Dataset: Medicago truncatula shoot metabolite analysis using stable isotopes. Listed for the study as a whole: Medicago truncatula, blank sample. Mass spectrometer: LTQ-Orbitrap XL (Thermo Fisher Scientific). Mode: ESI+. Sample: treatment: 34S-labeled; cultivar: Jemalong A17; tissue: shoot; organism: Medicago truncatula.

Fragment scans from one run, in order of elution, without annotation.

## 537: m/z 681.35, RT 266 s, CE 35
484.80 (rel. 100)

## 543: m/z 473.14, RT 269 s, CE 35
366.44 (rel. 100)

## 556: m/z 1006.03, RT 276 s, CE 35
978.97 (rel. 100)

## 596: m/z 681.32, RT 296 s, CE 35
393.55 (rel. 49)
533.83 (rel. 100)

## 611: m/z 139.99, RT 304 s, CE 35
94.96 (rel. 6)
95.99 (rel. 16)
97.08 (rel. 17)
97.93 (rel. 100)
98.89 (rel. 69)
111.01 (rel. 7)
111.99 (rel. 6)
114.01 (rel. 5)
118.22 (rel. 12)
119.22 (rel. 12)
120.17 (rel. 9)
121.11 (rel. 16)
122.06 (rel. 20)
123.01 (rel. 13)
124.04 (rel. 5)
125.89 (rel. 6)
127.09 (rel. 9)
129.24 (rel. 8)

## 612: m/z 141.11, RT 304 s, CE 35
69.04 (rel. 3)
81.05 (rel. 3)
95.06 (rel. 11)
96.04 (rel. 3)
96.92 (rel. 35)
98.00 (rel. 41)
98.92 (rel. 42)
100.02 (rel. 7)
100.94 (rel. 7)
111.08 (rel. 3)
112.10 (rel. 8)
113.02 (rel. 31)
120.13 (rel. 15)
123.05 (rel. 100)
124.04 (rel. 26)
125.97 (rel. 18)
129.18 (rel. 16)
132.01 (rel. 3)

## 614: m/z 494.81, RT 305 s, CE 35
279.50 (rel. 26)
332.77 (rel. 66)
362.31 (rel. 27)
366.01 (rel. 36)
397.31 (rel. 28)
404.50 (rel. 28)
420.47 (rel. 27)
448.10 (rel. 98)
449.09 (rel. 66)
450.14 (rel. 37)
452.21 (rel. 38)
453.85 (rel. 100)
457.76 (rel. 28)
459.18 (rel. 27)
462.69 (rel. 33)
474.27 (rel. 26)
476.19 (rel. 49)
477.04 (rel. 60)

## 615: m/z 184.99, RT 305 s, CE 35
113.10 (rel. 4)
121.13 (rel. 13)
123.04 (rel. 8)
125.06 (rel. 5)
127.12 (rel. 7)
139.13 (rel. 19)
139.98 (rel. 8)
141.03 (rel. 65)
143.00 (rel. 14)
143.99 (rel. 100)
149.09 (rel. 7)
156.12 (rel. 4)
157.09 (rel. 26)
161.83 (rel. 6)
167.05 (rel. 97)
168.07 (rel. 32)
170.15 (rel. 4)
176.16 (rel. 7)

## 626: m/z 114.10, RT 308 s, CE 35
55.99 (rel. 2)
59.99 (rel. 16)
71.95 (rel. 100)
80.02 (rel. 2)
84.99 (rel. 2)
97.01 (rel. 22)
114.12 (rel. 1)

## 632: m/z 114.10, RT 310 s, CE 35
55.96 (rel. 1)
59.97 (rel. 13)
71.99 (rel. 100)
79.99 (rel. 3)
85.12 (rel. 2)
96.11 (rel. 1)
97.05 (rel. 22)

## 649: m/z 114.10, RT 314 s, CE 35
56.01 (rel. 2)
60.02 (rel. 13)
71.95 (rel. 100)
79.96 (rel. 2)
85.13 (rel. 2)
97.08 (rel. 23)

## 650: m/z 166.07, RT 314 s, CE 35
73.95 (rel. 1)
102.01 (rel. 100)
119.98 (rel. 1)

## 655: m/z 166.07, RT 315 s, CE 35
74.02 (rel. 1)
102.00 (rel. 100)

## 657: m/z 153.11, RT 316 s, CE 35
64.99 (rel. 6)
93.06 (rel. 2)
94.99 (rel. 3)
107.00 (rel. 3)
109.10 (rel. 5)
111.04 (rel. 100)
112.04 (rel. 5)
125.05 (rel. 3)
135.02 (rel. 11)
136.10 (rel. 20)

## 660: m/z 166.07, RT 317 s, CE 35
74.01 (rel. 1)
101.99 (rel. 100)

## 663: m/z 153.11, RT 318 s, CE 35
64.94 (rel. 5)
93.07 (rel. 1)
95.09 (rel. 4)
106.94 (rel. 4)
109.05 (rel. 4)
111.00 (rel. 100)
111.97 (rel. 5)
125.06 (rel. 3)
135.07 (rel. 11)
136.03 (rel. 19)

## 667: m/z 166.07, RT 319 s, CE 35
102.01 (rel. 100)

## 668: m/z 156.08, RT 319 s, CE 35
94.99 (rel. 2)
110.06 (rel. 100)

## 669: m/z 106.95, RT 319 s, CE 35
60.12 (rel. 8)
76.92 (rel. 14)
78.98 (rel. 100)
83.58 (rel. 5)
87.79 (rel. 11)
88.98 (rel. 75)
91.05 (rel. 19)
93.64 (rel. 3)
95.52 (rel. 12)
97.11 (rel. 12)
106.85 (rel. 3)

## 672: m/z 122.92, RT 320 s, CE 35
54.72 (rel. 6)
76.13 (rel. 4)
79.04 (rel. 40)
81.01 (rel. 40)
82.13 (rel. 22)
95.02 (rel. 100)
96.06 (rel. 5)
104.97 (rel. 18)
111.58 (rel. 15)

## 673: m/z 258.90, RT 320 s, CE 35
122.85 (rel. 100)
175.04 (rel. 1)
190.86 (rel. 78)

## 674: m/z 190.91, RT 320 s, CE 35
122.83 (rel. 100)

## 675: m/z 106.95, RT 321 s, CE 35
60.02 (rel. 5)
63.23 (rel. 8)
77.09 (rel. 19)
79.08 (rel. 100)
85.57 (rel. 21)
89.01 (rel. 57)
90.11 (rel. 11)
96.85 (rel. 28)
98.12 (rel. 6)

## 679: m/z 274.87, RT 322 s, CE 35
122.97 (rel. 35)
190.86 (rel. 100)
206.88 (rel. 57)

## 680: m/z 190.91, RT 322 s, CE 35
122.89 (rel. 100)

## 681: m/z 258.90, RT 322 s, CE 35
122.90 (rel. 100)
175.01 (rel. 2)
190.90 (rel. 74)

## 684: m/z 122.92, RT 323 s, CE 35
95.02 (rel. 100)
99.15 (rel. 86)
104.98 (rel. 23)
123.01 (rel. 28)

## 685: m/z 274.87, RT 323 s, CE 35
122.87 (rel. 35)
190.87 (rel. 100)
206.84 (rel. 54)

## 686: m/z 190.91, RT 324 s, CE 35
122.95 (rel. 100)

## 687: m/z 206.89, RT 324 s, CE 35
122.85 (rel. 100)

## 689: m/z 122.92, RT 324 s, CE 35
73.08 (rel. 22)
81.04 (rel. 8)
90.13 (rel. 39)
95.02 (rel. 100)
101.15 (rel. 44)
102.66 (rel. 24)
105.07 (rel. 68)
106.14 (rel. 9)
114.23 (rel. 34)

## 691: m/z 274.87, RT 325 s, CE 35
122.94 (rel. 34)
190.91 (rel. 100)
206.86 (rel. 59)

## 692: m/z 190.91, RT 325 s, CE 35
122.84 (rel. 100)

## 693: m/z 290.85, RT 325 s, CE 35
122.88 (rel. 2)
206.98 (rel. 100)

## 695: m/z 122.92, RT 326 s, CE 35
56.90 (rel. 29)
66.87 (rel. 21)
80.98 (rel. 87)
94.32 (rel. 100)
95.05 (rel. 60)
102.62 (rel. 21)
104.07 (rel. 14)
105.21 (rel. 44)
123.04 (rel. 83)

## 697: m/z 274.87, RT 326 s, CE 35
122.89 (rel. 34)
190.96 (rel. 100)
206.89 (rel. 58)

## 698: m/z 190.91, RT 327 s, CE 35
122.88 (rel. 100)

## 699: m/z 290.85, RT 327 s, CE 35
122.89 (rel. 3)
206.88 (rel. 100)

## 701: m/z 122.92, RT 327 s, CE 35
77.05 (rel. 39)
78.96 (rel. 59)
80.80 (rel. 49)
82.04 (rel. 64)
88.18 (rel. 14)
94.16 (rel. 100)
95.15 (rel. 49)
96.12 (rel. 14)
96.82 (rel. 13)
104.31 (rel. 33)
105.03 (rel. 39)
123.16 (rel. 51)

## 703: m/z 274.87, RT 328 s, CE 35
122.89 (rel. 35)
190.87 (rel. 100)
206.87 (rel. 58)

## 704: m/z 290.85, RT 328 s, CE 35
122.95 (rel. 3)
206.85 (rel. 100)

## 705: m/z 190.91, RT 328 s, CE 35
122.86 (rel. 100)

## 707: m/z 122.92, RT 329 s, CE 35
81.97 (rel. 100)
87.97 (rel. 31)
94.96 (rel. 84)
105.04 (rel. 50)
110.03 (rel. 48)

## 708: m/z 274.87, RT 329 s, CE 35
122.83 (rel. 32)
191.02 (rel. 100)
206.85 (rel. 53)

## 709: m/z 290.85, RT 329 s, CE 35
122.86 (rel. 3)
206.87 (rel. 100)

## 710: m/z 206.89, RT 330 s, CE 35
122.90 (rel. 100)

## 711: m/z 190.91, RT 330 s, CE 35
122.85 (rel. 100)

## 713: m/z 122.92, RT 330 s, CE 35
81.84 (rel. 38)
94.97 (rel. 100)
106.09 (rel. 27)
107.25 (rel. 37)
122.95 (rel. 89)

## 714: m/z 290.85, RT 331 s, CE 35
122.94 (rel. 3)
206.92 (rel. 100)

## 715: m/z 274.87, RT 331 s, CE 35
122.89 (rel. 32)
190.91 (rel. 100)
206.90 (rel. 56)

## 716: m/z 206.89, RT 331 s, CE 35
122.85 (rel. 100)

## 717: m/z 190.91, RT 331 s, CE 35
123.02 (rel. 100)

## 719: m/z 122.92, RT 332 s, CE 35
60.64 (rel. 34)
93.12 (rel. 100)
94.90 (rel. 52)
106.02 (rel. 23)
114.13 (rel. 25)
115.30 (rel. 29)
122.90 (rel. 57)

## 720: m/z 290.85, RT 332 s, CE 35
122.97 (rel. 3)
206.92 (rel. 100)

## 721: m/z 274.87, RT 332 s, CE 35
122.96 (rel. 34)
190.90 (rel. 100)
206.85 (rel. 55)

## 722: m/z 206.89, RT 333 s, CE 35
122.85 (rel. 100)

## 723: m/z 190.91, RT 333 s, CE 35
122.89 (rel. 100)

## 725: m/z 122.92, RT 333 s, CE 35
114.07 (rel. 100)
122.96 (rel. 20)

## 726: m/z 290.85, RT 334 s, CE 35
122.98 (rel. 3)
206.85 (rel. 100)

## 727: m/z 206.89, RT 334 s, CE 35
122.91 (rel. 100)

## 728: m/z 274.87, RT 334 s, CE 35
122.86 (rel. 35)
190.90 (rel. 100)
206.88 (rel. 61)

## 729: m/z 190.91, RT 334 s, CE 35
122.85 (rel. 100)

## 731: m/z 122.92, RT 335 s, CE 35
78.80 (rel. 100)

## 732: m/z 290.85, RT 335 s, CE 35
123.00 (rel. 3)
206.85 (rel. 100)

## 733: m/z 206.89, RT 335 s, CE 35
122.84 (rel. 100)

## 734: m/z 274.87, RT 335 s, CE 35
122.88 (rel. 33)
190.88 (rel. 100)
206.90 (rel. 55)

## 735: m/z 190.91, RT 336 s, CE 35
122.83 (rel. 100)

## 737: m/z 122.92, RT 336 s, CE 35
73.16 (rel. 21)
81.92 (rel. 71)
86.37 (rel. 37)
95.06 (rel. 16)
102.58 (rel. 67)
103.92 (rel. 19)
106.04 (rel. 16)
114.03 (rel. 100)
114.64 (rel. 74)

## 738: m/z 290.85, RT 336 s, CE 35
122.90 (rel. 3)
206.88 (rel. 100)

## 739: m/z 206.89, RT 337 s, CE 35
122.83 (rel. 100)

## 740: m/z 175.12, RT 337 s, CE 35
59.89 (rel. 51)
70.05 (rel. 10)
71.95 (rel. 1)
112.01 (rel. 8)
114.07 (rel. 3)
115.35 (rel. 5)
116.04 (rel. 59)
130.05 (rel. 45)
133.02 (rel. 1)
140.16 (rel. 2)
157.18 (rel. 83)
158.07 (rel. 100)

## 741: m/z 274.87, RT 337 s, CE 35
122.88 (rel. 36)
190.90 (rel. 100)
206.83 (rel. 56)

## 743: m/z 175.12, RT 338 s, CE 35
59.94 (rel. 51)
61.01 (rel. 1)
70.00 (rel. 12)
71.73 (rel. 3)
112.06 (rel. 6)
113.00 (rel. 1)
114.10 (rel. 4)
115.99 (rel. 59)
117.08 (rel. 4)
130.03 (rel. 37)
131.19 (rel. 2)
140.13 (rel. 4)
157.17 (rel. 71)
158.08 (rel. 100)
159.10 (rel. 6)

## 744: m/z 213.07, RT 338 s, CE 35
195.12 (rel. 17)
196.06 (rel. 100)
